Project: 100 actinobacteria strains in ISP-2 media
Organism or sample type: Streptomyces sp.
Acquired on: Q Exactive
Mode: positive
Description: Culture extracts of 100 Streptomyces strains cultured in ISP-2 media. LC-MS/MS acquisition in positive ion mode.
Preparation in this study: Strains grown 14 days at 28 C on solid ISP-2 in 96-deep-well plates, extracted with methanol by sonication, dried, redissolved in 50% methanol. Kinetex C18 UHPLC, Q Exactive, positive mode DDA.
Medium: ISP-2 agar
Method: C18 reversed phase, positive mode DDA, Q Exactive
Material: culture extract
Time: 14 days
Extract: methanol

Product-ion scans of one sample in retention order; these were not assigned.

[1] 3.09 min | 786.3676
258.1564 454
284.1357 620
449.2149 1000
450.2180 124

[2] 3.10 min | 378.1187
128.1071 61
141.0184 72
161.0599 37
166.0864 20
179.0704 475
180.0737 23
191.0704 90
201.0524 106
207.0655 36
220.0971 393
221.0814 31
257.1036 29
262.1076 129
359.0742 97
360.0778 45
378.1186 1000

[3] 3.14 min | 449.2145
258.1563 706
284.1356 1000
285.1392 71
449.2149 222

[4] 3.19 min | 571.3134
136.0758 315
147.0441 339
203.1392 83
275.1391 105
282.1126 267
300.1233 502
303.1704 52
310.1076 352
328.1183 69
341.1863 313
367.2019 59
369.1813 87
371.1603 59
395.1969 201
484.2448 194
512.2396 380
513.2429 73
571.3133 1000

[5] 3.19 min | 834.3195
213.1238 49
224.0558 62
267.0991 334
279.0992 306
496.2159 171
497.1685 1000
497.2182 53
498.1713 139

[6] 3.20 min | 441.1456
159.0589 112
243.1164 73
261.1271 1000
262.1306 62
343.1690 913
344.1722 103
359.1039 151

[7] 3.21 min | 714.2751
213.1235 59
293.0923 182
371.1502 63
372.1345 142
390.1453 532
415.1407 876
416.1451 100
432.1672 535
450.1774 50
476.1573 60
533.2140 71
551.2262 167
590.2736 140
591.2762 47
608.2465 46
634.2640 59
652.2733 1000
653.2758 178

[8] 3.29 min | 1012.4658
180.0656 50
198.0762 367
243.1017 73
257.1174 46
267.1017 45
284.1283 204
285.1124 150
302.1389 439
303.1230 224
320.1495 1000
321.1334 73
321.1528 70
338.1600 108

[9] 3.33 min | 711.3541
122.0272 1000
134.0272 77
146.0272 83
157.1015 53
193.0862 71
199.1483 662
217.1590 553
219.1747 71
267.1417 148
283.1291 59
289.2126 56
300.1555 54
320.1680 306
338.1788 471
356.1896 410
374.2001 859
374.2646 74
375.2038 65

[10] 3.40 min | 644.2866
389.2300 497
390.2333 45
397.1987 63
415.2094 1000
416.2125 107
453.2284 208
479.2078 193
580.2886 375
581.2917 65
644.2867 137

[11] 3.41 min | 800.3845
272.1720 505
273.1757 40
298.1513 646
299.1549 62
463.2304 1000
464.2336 189

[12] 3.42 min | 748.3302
226.1552 85
272.1720 579
298.1513 742
364.1619 49
463.2304 1000
464.2336 128

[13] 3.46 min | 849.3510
272.1719 607
298.1512 819
299.1549 55
364.1616 45
445.2192 40
463.2303 1000
464.2335 118

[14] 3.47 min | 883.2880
267.0992 248
279.0992 262
304.1440 182
305.1476 86
330.1234 232
331.1265 118
332.1185 52
495.2022 160
496.2054 165
497.1686 1000
497.2020 79
498.1716 136

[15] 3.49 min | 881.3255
304.1442 735
330.1235 1000
331.1268 49
364.1619 65
477.1931 42
495.2027 932
496.2057 128

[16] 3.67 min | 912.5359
100.0393 143
166.0865 402
168.1022 161
183.1131 139
185.1286 380
201.1235 1000
219.1342 378
283.1292 659
301.1399 793
336.1924 215
385.2450 340
401.2411 171
419.2503 416
458.2649 194
476.2757 603
603.3714 369
675.4097 146
676.3932 152

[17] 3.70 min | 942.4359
213.0872 406
267.1708 95
269.1077 383
283.1295 88
294.1705 59
309.1029 80
312.1557 229
316.1290 66
316.1659 1000
317.1685 78
329.1823 82
455.1721 288
611.3021 58
766.3196 304
767.3248 66
768.3728 66
783.3450 84
925.4100 59

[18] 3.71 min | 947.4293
294.1700 52
296.0826 41
309.0534 51
334.1635 48
419.1379 80
426.1691 59
505.1743 56
619.2308 818
620.2359 112
636.2573 464
637.2573 61
638.2732 1000
639.2753 134
654.2692 237
655.2684 59
774.2917 45
791.3156 145
911.4062 59

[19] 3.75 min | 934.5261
123.0806 50
154.0865 54
156.0657 49
174.0764 97
180.0657 53
198.0763 650
199.1119 43
217.1225 88
241.1228 63
258.1491 94
259.1331 195
276.1596 198
277.1438 181
294.1703 1000
295.1736 68
312.1807 54

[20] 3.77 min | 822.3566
281.1148 302
293.1148 223
511.1840 1000
512.1871 174

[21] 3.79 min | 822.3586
281.1148 278
293.1147 225
443.2611 41
511.1841 1000
512.1871 157

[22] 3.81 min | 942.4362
157.0762 58
213.0872 379
269.1076 467
284.1609 70
309.1025 88
312.1556 208
316.1660 1000
317.1684 61
329.1827 61
455.1719 310
614.2623 52
627.2758 52
631.2886 57
749.2939 55
766.3207 310
767.3218 71
768.3706 98
925.4112 79

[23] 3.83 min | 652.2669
184.0970 52
198.0762 51
227.1392 44
261.1270 527
294.1703 86
359.1040 96
458.1959 54
536.2794 160
537.2607 98
554.2902 1000
555.2932 185

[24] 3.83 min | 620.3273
405.2112 86
456.2091 42
505.2274 761
506.2305 104
588.3008 117
620.3273 1000

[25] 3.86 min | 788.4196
286.1877 521
312.1670 728
313.1705 40
477.2464 1000
478.2496 118

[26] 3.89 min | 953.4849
286.1877 352
312.1670 489
477.2464 1000
478.2493 120

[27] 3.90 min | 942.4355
157.0763 62
213.0872 395
269.1076 419
286.1875 65
309.1025 112
312.1536 190
316.1288 57
316.1659 1000
317.1696 79
329.1822 71
455.1717 275
477.2461 133
627.2784 58
749.2898 55
766.3206 292
767.3207 70
768.3708 107
925.4096 69

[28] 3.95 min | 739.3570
150.0553 58
155.0816 97
156.0656 116
162.0552 74
173.0923 541
199.0755 1000
203.1028 422
244.0971 71
254.0814 569
311.1967 322
383.1602 68
411.1555 670
412.1592 63
415.2226 89
429.1661 676
446.1939 751
447.1968 78
739.3566 170

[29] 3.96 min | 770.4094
286.1876 554
287.1905 42
312.1669 740
313.1704 41
477.2463 1000
478.2498 149

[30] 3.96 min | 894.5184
165.1024 168
166.0864 270
168.1021 144
183.1130 163
185.1286 278
201.1235 462
267.1343 100
283.1291 1000
336.1920 188
354.2025 96
377.2433 82
385.2448 194
401.2399 211
458.2657 113
476.2759 463
483.2451 207
585.3611 227
876.5089 84

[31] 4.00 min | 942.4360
213.0872 407
269.1075 436
284.1608 75
309.1024 94
312.1557 234
316.1299 57
316.1659 1000
317.1695 83
329.1823 77
455.1714 239
614.2608 67
627.2769 64
650.2242 76
749.2921 54
766.3203 297
767.3222 84
768.3715 99
925.4102 77

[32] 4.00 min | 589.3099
123.0806 193
164.0933 66
198.0762 64
219.1020 54
278.1390 1000
279.1422 94
398.2040 70
424.1831 59
589.3032 185

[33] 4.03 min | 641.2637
261.1270 264
343.1690 1000
344.1721 103
433.2563 80
434.2596 41
443.2406 46
449.2510 44
459.2354 107
460.2386 57
475.2306 82
476.2344 41

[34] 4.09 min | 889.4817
405.2613 597
406.2644 56
413.2298 135
431.2405 767
432.2436 76
578.3091 41
596.3197 1000
597.3226 160

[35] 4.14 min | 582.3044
252.1455 59
271.1880 779
272.1926 48
297.1674 1000
298.1711 61
391.2454 45
417.2250 86
462.2463 476
463.2499 88

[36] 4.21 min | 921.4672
316.1523 1000
317.1557 71
437.2335 259
445.2017 40
463.2127 351
628.2921 382
629.2947 51

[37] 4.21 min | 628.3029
316.1523 1000
317.1557 96
335.1470 55
437.2336 217
445.2021 54
463.2128 245
464.2155 41

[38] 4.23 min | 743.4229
150.0917 44
192.1021 515
220.0972 750
221.1008 43
231.1708 117
260.1284 40
291.1707 1000
292.1740 78
319.1657 423
320.1687 44
450.2584 73

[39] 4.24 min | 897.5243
170.0814 55
198.0763 157
199.1120 59
217.1227 77
241.1225 63
258.1492 136
259.1332 294
276.1599 372
277.1439 217
294.1704 1000
295.1739 64

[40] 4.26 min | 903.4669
272.1718 41
294.1702 50
298.1514 147
313.1439 86
316.1524 1000
317.1558 224
419.2406 514
420.2438 46
445.2199 841
446.2229 87
610.2993 805
611.3024 133

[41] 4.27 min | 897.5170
152.0708 50
170.0814 55
198.0762 163
199.1119 64
217.1226 84
241.1224 71
258.1490 169
259.1331 343
276.1597 448
277.1437 242
294.1703 1000
295.1738 71

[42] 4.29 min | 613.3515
316.1523 1000
317.1557 114
320.1835 501
403.2457 108
404.2489 43
429.2250 135
430.2281 62
431.2408 59
594.3041 49

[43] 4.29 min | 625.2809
198.0762 77
210.0439 134
228.0547 71
316.1528 78
332.1181 579
333.1180 51
350.1280 1000
351.1311 85
373.1440 479
374.1473 55
417.2610 211
435.2181 113
443.2404 323
446.1937 50
459.2110 96
461.1971 130
608.3201 148
625.2789 412

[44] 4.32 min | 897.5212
180.0656 75
198.0762 793
199.1118 55
217.1225 65
241.1224 58
258.1490 89
259.1331 149
276.1596 221
277.1437 132
294.1702 1000
295.1735 73

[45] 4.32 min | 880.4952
121.0285 74
152.0707 71
154.0863 42
180.0656 120
181.0496 52
198.0761 1000
199.0796 43
199.1117 97
217.1224 120
231.1381 40
241.1224 98
258.1490 135
259.1330 216
276.1595 239
277.1436 174
294.1701 628
295.1735 47

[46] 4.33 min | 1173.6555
121.0285 45
152.0708 49
180.0657 108
198.0762 992
199.1118 62
217.1225 83
241.1225 79
258.1491 107
259.1331 190
276.1596 257
277.1437 152
294.1702 1000
295.1736 54

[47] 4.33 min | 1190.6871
180.0657 50
198.0763 520
258.1492 49
259.1331 82
276.1597 143
277.1437 72
294.1703 1000
295.1736 54

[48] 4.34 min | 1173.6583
121.0285 43
139.1119 50
152.0708 40
180.0657 102
198.0762 872
199.1118 58
217.1226 75
241.1225 72
258.1492 103
259.1331 165
276.1597 239
277.1437 142
294.1703 1000
295.1737 55

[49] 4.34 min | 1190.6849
139.1119 43
180.0657 45
198.0763 451
258.1491 43
259.1331 74
276.1597 130
277.1438 73
294.1703 1000
295.1736 61

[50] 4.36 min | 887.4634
403.2456 703
404.2488 63
411.2142 60
429.2249 981
430.2279 109
594.3041 1000
595.3074 181

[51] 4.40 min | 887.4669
403.2457 680
404.2487 73
411.2152 53
429.2250 989
430.2286 94
576.2933 43
594.3043 1000
595.3074 153

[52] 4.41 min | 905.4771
403.2456 373
404.2487 43
429.2249 596
430.2279 63
594.3043 1000
595.3071 171
612.3129 52

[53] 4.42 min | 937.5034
403.2455 349
429.2248 536
430.2281 60
594.3041 1000
595.3069 153
612.3124 56

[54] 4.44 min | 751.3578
446.1940 1000
447.1971 120
458.1939 890
459.1978 102
471.2131 48

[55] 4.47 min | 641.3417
210.0739 159
316.1523 148
348.1786 1000
349.1819 98

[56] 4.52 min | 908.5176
283.1292 82
318.1680 1000
319.1716 143
403.2457 213
404.2491 90
429.2249 363
430.2278 117
594.3044 480
595.3068 369
596.3080 65
597.3145 44
612.3164 79
613.3344 403
614.3377 115
615.2968 108

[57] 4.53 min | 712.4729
129.1023 135
243.1705 73
257.1863 152
271.2019 94
417.2963 1000
418.2997 147

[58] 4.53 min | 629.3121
138.0222 37
198.0763 73
200.0917 96
212.0597 46
290.1430 76
308.1540 38
316.1518 83
318.1344 72
318.1683 110
334.1344 422
335.1447 75
350.1277 60
351.1316 46
352.1438 292
374.1472 36
375.1598 188
611.3008 42
629.3117 1000

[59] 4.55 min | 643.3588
210.0738 146
318.1679 455
319.1715 47
348.1785 1000
349.1818 183

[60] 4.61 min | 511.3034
150.0776 158
218.1403 1000
219.1443 50
511.3032 359

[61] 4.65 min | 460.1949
181.0108 50
238.2532 308
284.1627 52
284.2588 474
302.1731 122
344.1837 1000
345.1873 96
389.2511 184
398.1942 55

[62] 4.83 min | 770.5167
129.1024 132
253.1913 70
271.2019 313
289.2124 54
431.3121 1000
432.3154 105

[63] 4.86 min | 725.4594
129.1024 147
253.1913 76
271.2019 333
289.2125 60
431.3121 1000
432.3154 133

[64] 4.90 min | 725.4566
129.1023 158
253.1913 76
257.1862 44
271.2018 322
289.2124 57
431.3120 1000
432.3152 136

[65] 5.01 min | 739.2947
211.0578 120
229.0474 313
247.0579 78
349.1624 1000
350.1661 87
377.0994 43
395.1105 302
413.1209 75
428.1818 238
429.1851 83
445.2084 200
446.2127 86
651.3508 81
652.3553 63

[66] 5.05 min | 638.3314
127.0980 80
226.1664 85
330.1680 131
331.1709 42
433.2562 1000
434.2592 129
459.2354 241
638.3307 218

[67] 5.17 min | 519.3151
115.0754 9
121.1013 9
123.0803 21
169.0862 13
193.0861 15
224.0918 11
334.1628 52
335.1666 13
447.2934 192
448.2974 15
519.3146 1000

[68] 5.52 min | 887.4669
403.2455 514
404.2480 51
429.2249 768
430.2284 77
594.3041 1000
595.3068 143

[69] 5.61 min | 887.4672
403.2455 553
404.2491 44
429.2248 770
430.2280 73
594.3040 1000
595.3070 138

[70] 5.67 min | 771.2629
189.0524 164
201.0160 91
231.0631 1000
232.0664 53
379.1158 231
397.1263 329

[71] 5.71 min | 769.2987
179.0705 67
192.0821 1000
193.0861 207
198.0761 59
318.1143 151
342.1137 62
344.1297 91
384.1607 46
401.1871 51
476.1367 95
542.1828 46
593.2670 206
609.2624 85
611.2767 191
621.2610 362
622.2639 66
751.2869 62
769.2988 53

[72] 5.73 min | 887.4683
403.2456 493
404.2486 49
429.2249 771
430.2281 78
594.3043 1000
595.3069 144

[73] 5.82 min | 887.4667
403.2456 491
404.2488 48
411.2141 51
429.2249 770
430.2281 79
594.3042 1000
595.3072 149

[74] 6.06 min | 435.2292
156.0657 52
220.0771 437
238.0877 127
280.0983 816
281.1015 75
297.1248 1000
298.1283 83
